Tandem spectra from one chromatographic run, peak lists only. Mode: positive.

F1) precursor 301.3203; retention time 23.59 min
top [> 50 %] at m/z 283.3452, 284.3441.
high [15–50 %] at m/z 256.1655, 285.2703.
mid [4–15 %] at m/z 113.0713, 136.0655, 165.0841, 173.1682, 240.2658, 255.2325.

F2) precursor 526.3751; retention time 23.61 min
top [> 50 %] at m/z 508.4314.
mid [4–15 %] at m/z 184.0270, 185.0079, 186.0376, 470.2155, 509.3944.
low [≤ 4 %] at m/z 506.4518.

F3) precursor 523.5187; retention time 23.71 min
top [> 50 %] at m/z 184.0731.
high [15–50 %] at m/z 104.1066, 506.3598.
low [≤ 4 %] at m/z 256.2634, 258.1095, 268.2624, 341.3050.

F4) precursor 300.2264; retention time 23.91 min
top [> 50 %] at m/z 300.2267.
mid [4–15 %] at m/z 270.2784, 282.2790.
low [≤ 4 %] at m/z 106.0862, 173.9781, 210.1252, 262.9096, 282.3155, 283.2628.

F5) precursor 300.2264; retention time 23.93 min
top [> 50 %] at m/z 282.2390.
high [15–50 %] at m/z 265.2632, 283.2324.
mid [4–15 %] at m/z 240.2036, 270.3365.
low [≤ 4 %] at m/z 140.0874, 226.1369, 254.1766, 255.1970, 258.2560.

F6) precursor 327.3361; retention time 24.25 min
top [> 50 %] at m/z 250.9417, 309.2030.
high [15–50 %] at m/z 251.9672, 253.2005, 267.2043, 282.1065.
mid [4–15 %] at m/z 177.0487, 292.1490, 295.0550, 299.3623.

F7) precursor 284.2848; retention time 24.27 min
top [> 50 %] at m/z 249.2341, 267.2485.
high [15–50 %] at m/z 284.2863.
mid [4–15 %] at m/z 247.2423, 248.2570, 266.2712.
low [≤ 4 %] at m/z 165.1194, 185.1551, 214.1772, 228.2313.

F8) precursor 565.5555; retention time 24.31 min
top [> 50 %] at m/z 282.2922, 283.2687, 284.2486.
low [≤ 4 %] at m/z 266.2383.

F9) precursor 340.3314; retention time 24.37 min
top [> 50 %] at m/z 340.3293.
high [15–50 %] at m/z 312.3884, 323.3800.
mid [4–15 %] at m/z 108.9525, 265.2540, 267.3331, 268.2861, 280.3282, 291.3497, 298.3196.

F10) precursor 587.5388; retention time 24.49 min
top [> 50 %] at m/z 306.3060, 569.6934, 570.4846.
high [15–50 %] at m/z 282.3534, 447.4061, 489.3058, 499.3705, 527.3260, 529.0463, 529.6469.

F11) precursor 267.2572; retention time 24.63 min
top [> 50 %] at m/z 249.2071.
high [15–50 %] at m/z 248.2075.
mid [4–15 %] at m/z 97.1319, 110.0797, 111.0668, 136.0434, 137.1132, 151.0651, 152.0721, 247.2279.

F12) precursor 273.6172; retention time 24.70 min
top [> 50 %] at m/z 255.2128, 256.2665, 257.2209.
high [15–50 %] at m/z 213.9644, 230.2383, 231.0587, 239.2426, 245.2597.
mid [4–15 %] at m/z 173.1642, 199.1348.

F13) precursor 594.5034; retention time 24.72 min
top [> 50 %] at m/z 313.2355, 346.2078.
high [15–50 %] at m/z 263.2368, 280.2633, 282.2789, 344.1925.
mid [4–15 %] at m/z 245.2263, 248.0986, 264.1807, 362.2027.

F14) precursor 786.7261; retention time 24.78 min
top [> 50 %] at m/z 184.0333, 768.6622.
high [15–50 %] at m/z 504.3515, 505.3367, 601.5914, 769.6611.
mid [4–15 %] at m/z 645.8364, 685.0225, 727.5422, 733.0205.

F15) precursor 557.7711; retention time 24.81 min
top [> 50 %] at m/z 417.0813, 539.4476, 540.4160.
high [15–50 %] at m/z 411.4158, 427.3283, 483.3493, 497.3990, 499.3413, 522.4376, 541.5648.

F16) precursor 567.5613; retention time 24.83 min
top [> 50 %] at m/z 283.2361, 284.2282, 285.2220.
high [15–50 %] at m/z 282.2502, 286.1935.
mid [4–15 %] at m/z 549.4636.
low [≤ 4 %] at m/z 266.2146, 267.1966, 507.2766, 550.4600.

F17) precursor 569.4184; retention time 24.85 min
top [> 50 %] at m/z 288.2767.
high [15–50 %] at m/z 509.3957, 551.5345.
mid [4–15 %] at m/z 285.3112, 295.2148, 311.3197, 337.3015, 481.4482, 527.4101, 552.4461.

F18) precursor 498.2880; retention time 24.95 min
top [> 50 %] at m/z 216.9716.
high [15–50 %] at m/z 480.2421.
mid [4–15 %] at m/z 304.2845, 438.4413, 481.3727.
low [≤ 4 %] at m/z 442.3622, 453.3326, 454.4339.

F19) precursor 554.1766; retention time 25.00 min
top [> 50 %] at m/z 537.4494.
high [15–50 %] at m/z 536.5298.
mid [4–15 %] at m/z 272.2932, 283.3269, 284.2422, 285.3460, 369.3811, 535.7966.
low [≤ 4 %] at m/z 271.2856, 371.1436.

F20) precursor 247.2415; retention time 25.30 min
top [> 50 %] at m/z 135.0390, 149.0551, 163.0757, 177.1104.
high [15–50 %] at m/z 95.1120, 121.0397, 151.0656, 165.1077, 191.1655, 205.1375.

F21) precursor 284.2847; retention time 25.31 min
top [> 50 %] at m/z 267.2859.
high [15–50 %] at m/z 249.2709.
mid [4–15 %] at m/z 247.2693, 248.2790, 266.3068.
low [≤ 4 %] at m/z 200.2188, 214.2033, 228.2044.

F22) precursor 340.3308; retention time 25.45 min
top [> 50 %] at m/z 269.1673, 322.3042, 323.2585.
high [15–50 %] at m/z 266.3044, 309.3633, 310.3432.
mid [4–15 %] at m/z 248.1752, 270.1472, 287.3119, 298.2786.

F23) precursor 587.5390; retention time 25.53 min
top [> 50 %] at m/z 531.3378, 569.4616.
high [15–50 %] at m/z 306.2325, 489.3513, 502.2580, 527.3900, 530.4698, 532.4192, 570.4637.
mid [4–15 %] at m/z 551.2133.

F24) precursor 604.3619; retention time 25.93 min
top [> 50 %] at m/z 165.9759, 385.2090, 386.1953, 546.4141, 586.4892, 587.5287.
high [15–50 %] at m/z 384.2772, 519.2656, 544.5582, 559.5247.

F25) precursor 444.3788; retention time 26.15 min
top [> 50 %] at m/z 176.9922.
high [15–50 %] at m/z 128.9531, 311.2941.
mid [4–15 %] at m/z 98.0807, 198.9201, 242.3030, 243.9213, 273.8888, 292.7557, 365.3004.

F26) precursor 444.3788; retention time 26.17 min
top [> 50 %] at m/z 426.3848, 427.3552, 429.2032.
high [15–50 %] at m/z 176.9969, 363.8409, 381.2756, 384.3085, 389.3259, 399.2917.
mid [4–15 %] at m/z 385.3098.

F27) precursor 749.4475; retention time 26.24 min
top [> 50 %] at m/z 696.3361.
high [15–50 %] at m/z 606.6911, 689.4227, 731.5300, 740.9284.
mid [4–15 %] at m/z 183.9946, 186.0699, 665.5053, 705.4046, 714.4265.

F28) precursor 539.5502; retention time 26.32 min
top [> 50 %] at m/z 270.2787.
high [15–50 %] at m/z 104.1068, 184.0735.
mid [4–15 %] at m/z 105.1102, 128.9533, 185.0765, 234.9170, 521.3793.
low [≤ 4 %] at m/z 238.1069, 396.9900.

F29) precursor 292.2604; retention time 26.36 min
top [> 50 %] at m/z 275.2712.
high [15–50 %] at m/z 149.1449, 167.1439, 179.1175, 191.1333, 233.1117, 237.2120, 257.1657, 276.2985, 277.2353.

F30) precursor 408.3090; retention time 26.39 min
top [> 50 %] at m/z 221.2362, 250.1275, 363.3480.
high [15–50 %] at m/z 249.0715, 266.2305, 362.3304, 390.4124, 391.4059, 406.3328.
mid [4–15 %] at m/z 222.2005.

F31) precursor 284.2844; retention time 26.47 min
top [> 50 %] at m/z 267.1933.
high [15–50 %] at m/z 249.2017, 266.1751.
mid [4–15 %] at m/z 247.1796.
low [≤ 4 %] at m/z 150.0322, 165.1642, 179.1188, 185.1938, 200.2090, 248.3141.

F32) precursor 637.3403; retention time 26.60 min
top [> 50 %] at m/z 353.1872, 581.2836, 637.3408.
high [15–50 %] at m/z 525.2222.
mid [4–15 %] at m/z 165.0309, 241.0623, 297.1247, 393.0858, 525.1547, 581.2036.

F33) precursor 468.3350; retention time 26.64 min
top [> 50 %] at m/z 294.3151, 296.3219.
high [15–50 %] at m/z 295.3184, 312.3254, 314.3322, 450.3242.
mid [4–15 %] at m/z 313.3294, 393.2949, 394.2978, 468.3354.

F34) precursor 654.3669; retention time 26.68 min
top [> 50 %] at m/z 637.3436.
high [15–50 %] at m/z 511.4104, 593.2385.
mid [4–15 %] at m/z 184.0412, 279.3364, 569.0365, 591.0659, 594.2502, 598.5149, 636.2982.

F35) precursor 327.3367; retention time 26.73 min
top [> 50 %] at m/z 250.9897, 309.3326.
high [15–50 %] at m/z 310.2505.
mid [4–15 %] at m/z 175.0267, 249.2371, 255.3152, 267.1565, 271.2939, 285.3225, 291.3291.

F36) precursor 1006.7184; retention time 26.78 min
top [> 50 %] at m/z 277.1832, 295.1706, 645.7035, 989.8789.
high [15–50 %] at m/z 351.2938, 531.3857, 535.4725, 623.5663, 627.6156, 641.5031.

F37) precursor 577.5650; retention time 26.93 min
top [> 50 %] at m/z 282.2170, 296.2453.
mid [4–15 %] at m/z 265.2185, 559.4265.
low [≤ 4 %] at m/z 279.2831, 493.0202, 517.4203, 560.4910, 568.8149, 569.4444.

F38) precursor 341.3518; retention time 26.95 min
top [> 50 %] at m/z 128.9533.
high [15–50 %] at m/z 234.9190, 324.9857.
mid [4–15 %] at m/z 126.9331, 164.1625, 180.2118, 206.0430, 315.7539, 325.9875.

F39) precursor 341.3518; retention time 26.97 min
top [> 50 %] at m/z 323.3196, 324.3757.
high [15–50 %] at m/z 183.0787, 209.0522, 299.2804, 305.2676, 325.0806.
mid [4–15 %] at m/z 193.1463, 223.1604, 283.2265.

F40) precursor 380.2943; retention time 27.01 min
top [> 50 %] at m/z 268.1602, 324.2131.
high [15–50 %] at m/z 362.3689.
mid [4–15 %] at m/z 212.1215, 269.1722, 320.2392, 325.1917, 363.3501.
low [≤ 4 %] at m/z 338.3223.

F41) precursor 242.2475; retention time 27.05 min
top [> 50 %] at m/z 225.2388.
high [15–50 %] at m/z 183.1990, 187.1620, 196.2479, 207.2638.
mid [4–15 %] at m/z 155.1874, 182.0887, 184.0921, 198.2019, 206.1588.

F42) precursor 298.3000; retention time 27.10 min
top [> 50 %] at m/z 281.2939.
high [15–50 %] at m/z 263.2968.
mid [4–15 %] at m/z 280.3062.
low [≤ 4 %] at m/z 199.1578, 214.2018, 239.2296.

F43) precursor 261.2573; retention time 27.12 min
top [> 50 %] at m/z 135.0898, 149.0632, 163.1872, 177.1073, 191.1884, 205.2005.
high [15–50 %] at m/z 95.0850, 109.0946, 121.1159, 179.1689.

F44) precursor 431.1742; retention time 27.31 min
top [> 50 %] at m/z 160.9624, 318.9781, 320.9546, 342.9987, 375.1217.
high [15–50 %] at m/z 225.0914, 311.3288, 335.3318, 413.3752.
mid [4–15 %] at m/z 179.0547.

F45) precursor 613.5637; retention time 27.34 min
top [> 50 %] at m/z 596.5092.
high [15–50 %] at m/z 595.5734.
mid [4–15 %] at m/z 355.2601, 357.1347, 358.1723, 529.2548, 550.4368, 553.3649, 571.4538, 597.5314.

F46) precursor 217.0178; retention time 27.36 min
top [> 50 %] at m/z 154.9524, 157.0674, 172.9917, 199.1022.
high [15–50 %] at m/z 129.0495.
mid [4–15 %] at m/z 111.0820, 158.0185, 161.1422, 189.1562, 200.0960.

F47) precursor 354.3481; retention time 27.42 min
top [> 50 %] at m/z 103.0751.
high [15–50 %] at m/z 285.0090.
mid [4–15 %] at m/z 119.0696, 128.9535, 163.1319, 266.9992, 336.3072, 336.3598.
low [≤ 4 %] at m/z 95.0849, 123.1170.

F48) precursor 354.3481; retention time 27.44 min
top [> 50 %] at m/z 103.0316, 175.1384, 337.3033.
high [15–50 %] at m/z 267.0732.
mid [4–15 %] at m/z 173.1179, 270.0118, 285.1422, 295.2995, 318.7391, 322.2952.

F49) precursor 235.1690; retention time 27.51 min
top [> 50 %] at m/z 179.1429, 193.0636, 217.1243.
high [15–50 %] at m/z 165.0974, 175.1575, 199.2112.
mid [4–15 %] at m/z 119.0385, 142.9491, 151.1443, 161.1284.

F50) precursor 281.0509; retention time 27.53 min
top [> 50 %] at m/z 263.2472, 264.2296.
high [15–50 %] at m/z 245.1857, 246.2536, 262.3111.
mid [4–15 %] at m/z 109.1193, 111.1056, 123.0774, 151.0401, 165.2139.

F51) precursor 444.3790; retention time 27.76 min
top [> 50 %] at m/z 128.9541, 300.3277, 311.2949, 426.4271.
high [15–50 %] at m/z 205.8291, 296.3319, 424.7223.

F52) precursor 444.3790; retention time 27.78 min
top [> 50 %] at m/z 427.3323, 429.2266.
high [15–50 %] at m/z 195.1490, 203.2052, 296.3410, 300.1837, 359.0458, 359.9595, 386.0136, 399.4853.

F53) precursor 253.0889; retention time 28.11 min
top [> 50 %] at m/z 235.2408.
high [15–50 %] at m/z 193.0715, 195.0712, 211.0199, 217.1843, 236.1937.
mid [4–15 %] at m/z 168.9666, 179.1251, 196.2419, 212.0273.

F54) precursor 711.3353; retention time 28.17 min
top [> 50 %] at m/z 653.3159.
high [15–50 %] at m/z 693.6664.
mid [4–15 %] at m/z 369.2625, 593.4433, 598.4629, 613.7075, 627.2520, 637.5338, 651.4407, 694.3659.

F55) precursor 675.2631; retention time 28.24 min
top [> 50 %] at m/z 675.2567.
high [15–50 %] at m/z 407.1408.
low [≤ 4 %] at m/z 184.0731.

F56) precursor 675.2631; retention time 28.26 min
top [> 50 %] at m/z 407.1802.
high [15–50 %] at m/z 408.1596.
low [≤ 4 %] at m/z 656.6310, 658.5745.

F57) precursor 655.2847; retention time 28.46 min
top [> 50 %] at m/z 599.2211, 655.2845.
high [15–50 %] at m/z 543.1569.
mid [4–15 %] at m/z 542.1600, 598.2226.
low [≤ 4 %] at m/z 330.0990, 331.0921, 410.0640, 411.0600.

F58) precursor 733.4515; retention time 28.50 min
top [> 50 %] at m/z 184.0475, 716.4659.
high [15–50 %] at m/z 649.1938, 661.5108, 670.3300, 673.7763, 675.4088, 689.2678, 698.6682, 715.4819.

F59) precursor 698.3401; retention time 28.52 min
top [> 50 %] at m/z 642.3509, 653.3969, 681.5369.
high [15–50 %] at m/z 311.3147, 452.2896, 508.3172.
mid [4–15 %] at m/z 586.3093, 600.6412, 640.9984, 680.2759.

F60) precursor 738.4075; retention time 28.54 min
top [> 50 %] at m/z 738.4066.
high [15–50 %] at m/z 548.2722.
mid [4–15 %] at m/z 213.1247.
low [≤ 4 %] at m/z 191.1426, 530.2589, 532.2808, 723.3936.

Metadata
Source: Homo sapiens
MS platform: LTQ Orbitrap Velos
This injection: treatment: MERS-CoV delta35 mutant infection; time: 3 hours; material: Calu-3 2B4 cells; method: lipidomics, positive mode
Dataset: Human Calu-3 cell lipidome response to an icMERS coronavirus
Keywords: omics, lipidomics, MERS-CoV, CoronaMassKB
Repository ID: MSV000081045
